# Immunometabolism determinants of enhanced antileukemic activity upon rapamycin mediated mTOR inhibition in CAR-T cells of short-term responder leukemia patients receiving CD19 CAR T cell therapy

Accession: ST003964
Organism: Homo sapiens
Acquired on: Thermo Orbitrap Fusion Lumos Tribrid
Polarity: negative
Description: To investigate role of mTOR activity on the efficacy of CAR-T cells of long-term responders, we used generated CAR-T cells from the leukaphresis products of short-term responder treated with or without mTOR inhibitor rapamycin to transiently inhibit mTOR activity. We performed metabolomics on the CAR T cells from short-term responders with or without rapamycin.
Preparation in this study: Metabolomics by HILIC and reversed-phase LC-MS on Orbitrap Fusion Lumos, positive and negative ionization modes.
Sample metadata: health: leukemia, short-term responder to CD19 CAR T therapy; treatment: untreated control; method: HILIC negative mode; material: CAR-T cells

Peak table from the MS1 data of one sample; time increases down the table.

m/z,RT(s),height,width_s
116.9309,114,9.4e4,14
78.9591,114,5.7e4,118
213.0227,114,4.7e4,12
744.5563,114,1.2e5,52
303.1814,114,1.2e5,6
142.0203,114,9.6e4,106
447.1345,114,9.5e4,44
427.3221,114,6.3e4,7
311.2230,114,4.9e4,46
283.9632,114,4.7e4,52
245.1031,115,8.0e4,132
158.9465,115,6.7e4,13
88.9703,115,5.6e4,4
131.0350,115,8.8e4,24
112.9900,116,1.3e5,17
203.1111,116,1.1e5,7
116.9327,116,1.1e5,19
116.9724,116,7.4e4,74
269.1311,117,5.7e4,6
257.1031,117,4.4e4,86
257.9473,117,9.9e4,212
257.2122,117,7.8e4,13
185.9624,117,5.8e4,174
114.0656,118,1.4e5,7
285.2073,118,1.3e5,23
241.0727,118,8.3e4,5
745.5598,118,7.4e4,46
243.1965,118,6.1e4,15
723.5173,118,4.8e4,13
143.0714,118,4.7e5,13
217.1081,118,6.0e4,45
135.0451,119,1.8e5,14
211.1339,119,7.3e4,21
469.3649,119,1.8e5,5
214.0793,119,9.7e4,8
264.9403,119,6.2e4,87
361.0568,119,5.1e4,6
287.9697,120,8.1e4,28
716.5247,120,7.2e4,45
310.1640,120,7.0e4,6
289.1656,121,1.0e5,9
114.9205,121,5.2e4,6
739.5122,121,4.9e4,27
298.2468,122,5.1e4,88
115.0260,122,6.8e4,71
198.1136,122,5.6e4,21
158.9343,123,1.8e5,3
112.9809,123,9.7e4,9
116.9236,123,8.4e4,9
158.9313,123,6.8e4,57
130.9573,123,5.8e4,78
120.0204,123,5.2e4,191
270.2156,123,4.7e4,25
333.1112,123,2.7e5,11
204.1241,123,1.3e5,6
163.0612,123,1.0e5,12
100.9260,123,6.8e4,121
114.9204,123,4.7e4,10
341.9661,124,1.2e5,64
283.1553,124,4.5e4,35
263.0231,125,1.2e5,9
112.9818,125,9.3e4,9
254.1762,125,2.0e5,8
159.1027,125,1.8e5,18
271.1915,125,1.3e5,15
158.9478,125,6.7e4,15
305.9867,125,5.6e4,76
229.1810,125,5.6e4,25
191.0198,126,2.4e5,196
369.9974,126,7.7e4,63
195.0493,126,2.1e5,42
112.9931,126,4.7e4,12
298.0471,126,4.6e4,36
357.1557,127,4.5e5,12
328.1683,127,5.7e4,41
243.1238,128,6.9e4,89
166.0509,129,2.1e5,12
358.1592,129,9.0e4,8
288.0291,129,6.0e4,16
287.9794,130,3.5e5,54
158.9331,130,6.9e4,7
173.0042,130,6.8e4,80
723.5176,130,4.5e4,16
758.5799,131,2.1e5,5
698.5587,131,1.3e5,5
80.9652,131,1.1e5,13
734.5363,131,7.0e4,6
221.0819,132,4.1e5,9
263.9399,132,3.9e5,191
271.9630,132,9.7e4,64
401.0338,132,4.6e4,17
96.0091,132,4.5e4,59
116.9330,133,1.0e5,7
112.0405,133,4.7e4,69
112.9892,133,1.4e5,10
222.0853,133,6.1e4,9
88.0150,133,5.5e4,35
127.0765,135,5.6e4,39
196.9944,135,1.6e5,188
112.9991,135,1.6e5,11
288.9885,135,1.6e5,36
257.1759,135,1.6e5,19
116.9329,135,1.3e5,32
125.0356,135,1.2e5,7
278.1847,135,5.3e4,69
109.0408,135,5.2e4,92
299.1865,135,4.5e4,57
94.9951,135,4.5e4,82
171.0663,136,1.3e5,17
102.0197,136,1.2e5,54
323.9612,136,9.8e4,74
112.9810,136,8.5e4,6
273.1344,136,7.1e4,117
193.1598,136,7.1e4,87
201.9059,136,5.6e4,28
275.1500,136,1.1e5,10
114.9206,136,5.0e4,15
71.9998,137,5.4e4,352
136.9913,138,2.2e5,19
112.9891,138,1.4e5,7
160.9432,138,1.3e5,180
365.2674,138,1.2e5,76
295.1819,138,7.3e4,83
232.9247,139,1.5e5,72
256.9611,139,9.2e4,70
310.2024,139,8.4e4,326
264.9507,139,5.2e4,76
111.0452,139,5.0e4,129
248.0801,139,2.0e5,92
257.2393,139,5.5e4,319
229.1445,140,1.1e5,42
76.9700,140,1.1e5,192
129.0306,140,7.5e4,47
249.1860,141,5.1e4,78
126.0560,141,4.5e4,70
114.9205,142,5.3e4,10
379.2521,142,1.1e5,74
158.9328,142,6.4e4,7
299.0265,142,6.4e4,101
121.0139,142,4.8e4,86
116.9327,143,1.1e5,14
263.9498,143,3.9e5,82
329.1525,143,6.8e4,74
156.9447,144,5.0e5,203
160.9371,144,2.3e5,42
159.9425,144,1.8e5,200
285.8880,144,1.3e5,132
116.9236,144,8.6e4,16
180.0578,144,4.8e4,35
112.9894,145,1.3e5,19
419.2571,146,1.5e5,9
116.9320,146,1.1e5,15
290.1761,146,9.3e4,235
163.0401,146,4.4e4,26
158.9468,147,8.4e4,23
179.0544,147,4.8e5,52
116.9334,147,1.2e5,6
375.1790,147,7.9e4,84
194.9059,147,5.5e4,86
246.9842,147,5.2e4,47
248.5817,148,7.0e4,55
131.0350,149,9.6e4,18
112.9899,149,1.1e5,20
113.9943,149,1.1e5,153
158.9460,149,8.1e4,20
432.9538,150,9.7e4,196
216.8537,150,6.8e4,60
270.2156,150,4.7e4,11
97.0408,150,4.5e4,6
257.0782,151,6.3e4,6
391.2257,152,8.7e4,10
114.9205,152,4.9e4,12
261.1343,154,4.5e5,12
243.1602,154,3.2e5,23
788.5239,154,1.2e5,23
762.5083,154,6.4e4,34
787.5118,154,5.1e4,19
213.0768,154,5.0e4,71
225.1497,154,4.5e4,50
145.0870,155,1.3e5,28
144.0666,155,6.6e4,88
158.9327,155,5.3e4,5
114.9206,156,5.5e4,12
786.5090,156,8.7e4,29
110.0248,156,5.2e4,82
244.1636,156,5.0e4,15
116.9336,157,1.6e5,9
764.5245,157,1.3e5,34
187.0976,157,1.2e5,82
200.1292,157,1.2e5,14
112.9897,157,1.1e5,14
790.5401,157,8.1e4,24
158.9465,157,7.9e4,14
221.0307,157,6.2e4,136
298.0471,157,5.2e4,28
112.9916,157,8.7e4,7
158.0612,157,7.2e4,22
159.0299,157,6.5e4,32
287.9697,158,7.5e4,8
315.2541,158,4.5e4,20
